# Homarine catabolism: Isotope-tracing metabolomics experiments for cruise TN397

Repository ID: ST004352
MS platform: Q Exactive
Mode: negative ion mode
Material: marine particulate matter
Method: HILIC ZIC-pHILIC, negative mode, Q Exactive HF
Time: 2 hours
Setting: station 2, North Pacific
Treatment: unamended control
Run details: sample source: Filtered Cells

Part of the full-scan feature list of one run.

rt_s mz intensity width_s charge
1046 114.9330 7.9e4 8 -
1048 61.1152 1.6e5 7 -
1050 92.0243 2.4e5 7 -
1050 136.0507 1.8e5 5 -
1050 82.0287 1.8e5 6 -
1050 122.0349 1.4e5 6 -
1050 110.0349 1.2e5 7 -
1051 100.9845 1.1e5 236 -
1051 162.0666 6.2e4 4 -
1051 175.0619 6.1e4 12 -
1051 177.0777 5.5e4 12 -
1051 82.9598 5.4e4 33 -
1051 173.0825 4.3e4 10 -
1052 118.9258 4.7e4 18 -
1053 214.0812 8.3e4 8 -
1057 112.0142 4.5e4 21 -
1057 102.9876 3.9e4 17 -
1058 132.0558 2.6e5 6 -
1058 135.9442 2.4e5 148 -
1058 121.0509 1.3e5 5 -
1058 120.0557 1.3e5 6 -
1058 134.0350 1.2e5 6 -
1058 150.0665 7.4e4 6 -
1058 119.0241 5.2e4 17 -
1058 72.9919 4.7e4 91 -
1058 149.0461 4.7e4 11 -
1058 89.0134 4.4e4 13 -
1058 99.0440 4.0e4 6 -
1059 131.0354 1.0e5 11 -
1059 144.0558 4.4e4 6 -
1059 186.0779 4.1e4 4 -
1059 61.0270 7.3e4 15 -
1060 61.1153 1.9e5 21 -
1062 61.0011 3.1e5 17 -
1066 61.0102 4.5e4 11 -
1068 122.0348 1.0e5 8 -
1068 149.0458 4.9e4 12 -
1068 69.0082 4.1e4 7 -
1069 61.0359 8.6e4 20 -
1070 136.9391 1.1e5 7 -
1070 61.0267 5.8e4 22 -
1070 152.9168 3.9e4 7 -
1071 211.9115 6.0e4 7 -
1072 174.9404 3.9e4 35 -
1075 208.9496 5.5e4 75 -
1076 92.0243 3.8e5 5 -
1076 65.0133 3.7e5 9 -
1076 68.0129 3.6e5 6 -
1076 136.0507 3.2e5 4 -
1076 122.0350 2.6e5 4 -
1076 105.0447 2.5e5 5 -
1076 95.0240 2.5e5 5 -
1076 82.0287 2.2e5 7 -
1076 66.0085 2.2e5 7 -
1076 134.0350 2.2e5 5 -
1076 110.0349 2.0e5 7 -
1076 81.0447 1.9e5 10 -
1076 107.0240 1.8e5 5 -
1076 124.0506 1.6e5 6 -
1076 133.9842 1.5e5 205 -
1076 111.0553 1.5e5 22 -
1076 108.0192 1.2e5 7 -
1076 119.0241 7.3e4 6 -
1076 84.0192 7.0e4 15 -
1076 123.0190 5.3e4 6 -
1076 138.0299 5.1e4 6 -
1076 93.0195 4.4e4 7 -
1076 104.0243 4.2e4 6 -
1076 283.6372 3.9e4 220 -
1077 145.0512 3.6e5 6 -
1077 131.0354 3.1e5 7 -
1077 120.0557 2.9e5 4 -
1077 148.0508 2.5e5 4 -
1077 118.0400 2.2e5 4 -
1077 130.0400 2.2e5 7 -
1077 133.0510 2.0e5 7 -
1077 93.0083 2.0e5 5 -
1077 121.0509 2.0e5 5 -
1077 90.0086 1.9e5 4 -
1077 163.0618 1.9e5 7 -
1077 171.0669 1.9e5 6 -
1077 159.0668 1.7e5 7 -
1077 157.0512 1.7e5 7 -
1077 150.0664 1.6e5 6 -
1077 121.0397 1.4e5 6 -
1077 175.0619 1.3e5 7 -
1077 186.0779 1.3e5 8 -
1077 147.0667 1.2e5 5 -
1077 162.0666 1.0e5 7 -
1077 138.0664 9.6e4 7 -
1077 116.0243 9.0e4 7 -
1077 189.0778 8.7e4 7 -
1077 96.0556 8.5e4 7 -
1077 111.0190 8.5e4 7 -
1077 125.0346 8.3e4 7 -
1077 146.0352 8.1e4 7 -
1077 137.0348 7.6e4 6 -
1077 177.0777 5.9e4 9 -
1077 98.0348 4.4e4 6 -
1079 61.9982 9.9e4 59 -
1079 113.0233 3.9e4 15 -
1079 212.2358 3.8e4 18 -
1080 211.9117 5.7e4 4 -
1083 136.9391 1.1e5 11 -
1083 134.8937 7.3e4 13 -
1083 112.9845 4.6e4 35 -
1084 157.0113 5.9e4 25 -
1087 61.0175 3.3e5 5 -
1087 122.0349 9.5e4 14 -
1087 67.0289 4.6e4 11 -
1090 61.0019 1.1e5 10 -
1091 213.0737 9.3e4 7 -
1091 61.0360 8.9e4 10 -
1091 61.0270 7.5e4 32 -
1092 144.0558 4.7e4 7 -
1092 138.0665 4.1e4 7 -
1094 84.0079 1.6e5 229 -
1094 144.9745 4.4e4 33 -
1094 151.0392 3.9e4 24 -
1096 214.0807 8.3e4 21 -
1097 117.0911 4.7e4 38 -
1103 164.9388 3.8e4 23 -
1106 134.9809 1.8e5 223 -
1107 136.9391 1.1e5 7 -
1107 214.0802 8.9e4 7 -
1107 134.8937 8.0e4 9 -
1107 121.0509 6.7e4 22 -
1107 131.0353 5.6e4 7 -
1108 61.0269 9.5e4 25 -
1109 211.9119 5.5e4 7 -
1109 90.0087 4.3e4 11 -
1109 212.2358 3.8e4 11 -
1110 107.0352 2.0e5 14 -
1110 61.0014 1.5e5 9 -
1110 98.0236 1.4e5 136 -
1110 145.0511 9.6e4 7 -
1110 114.9330 4.9e4 13 -
1110 171.0667 4.1e4 7 -
1110 118.0400 3.9e4 7 -
1111 262.9017 3.9e4 11 -
1112 213.0738 8.9e4 8 -
1113 101.0233 1.6e5 250 -
1113 61.0368 5.0e4 29 -
1113 207.9530 4.6e4 17 -
1114 107.0240 7.3e4 11 -
1114 137.0347 4.1e4 5 -
1115 61.0173 4.0e5 5 -
1115 222.9296 4.7e4 77 -
1115 96.0080 4.1e4 35 -
1116 256.9467 4.6e4 34 -
1119 61.0017 2.6e5 5 -
1124 107.0353 1.9e5 5 -
1125 227.0576 3.7e4 10 -
1126 80.0107 4.5e4 17 -
1127 143.0705 4.6e4 7 -
1127 215.0095 4.2e4 21 -
1130 61.0011 3.5e5 7 -
1130 138.9313 1.6e5 12 -
1130 61.9982 9.2e4 40 -
1130 260.8613 6.5e4 8 -
1131 78.9579 1.2e5 12 -
1133 214.0807 9.9e4 30 -
1133 146.9202 3.9e4 13 -
1134 61.0430 3.8e4 9 -
1139 107.0352 1.1e5 5 -
1139 228.0697 4.8e4 72 -
1139 148.0507 4.3e4 10 -
1141 61.0173 2.9e5 7 -
1142 61.0268 7.1e4 37 -
1142 61.0053 4.0e4 6 -
1143 61.1153 2.0e5 33 -
1143 214.0802 7.9e4 65 -
1145 72.0079 4.7e4 74 -
1146 99.0189 1.0e5 150 -
1147 132.0558 1.4e5 5 -
1147 148.0507 6.8e4 5 -
1149 61.0017 1.9e5 7 -
1149 61.0359 8.4e4 13 -
1159 61.0166 4.3e5 8 -
1159 107.0352 2.0e5 7 -
1159 61.0027 8.3e4 9 -
1159 90.0086 7.3e4 10 -
1159 263.9119 6.7e4 9 -
1159 130.0400 6.1e4 8 -
1159 61.0042 5.4e4 7 -
1161 214.0812 7.0e4 8 -
1163 107.0352 2.6e5 4 -
1163 68.0129 2.2e5 6 -
1163 92.0243 1.7e5 4 -
1163 65.0133 1.7e5 6 -
1163 82.0287 1.6e5 4 -
1163 145.0511 1.1e5 9 -
1163 81.0447 8.7e4 8 -
1163 134.0350 8.0e4 5 -
1163 121.0509 7.2e4 15 -
1163 107.0240 6.6e4 19 -
1163 150.0664 6.4e4 12 -
1163 137.0347 4.8e4 20 -
1163 96.0556 4.0e4 23 -
1168 272.9243 3.8e4 47 -
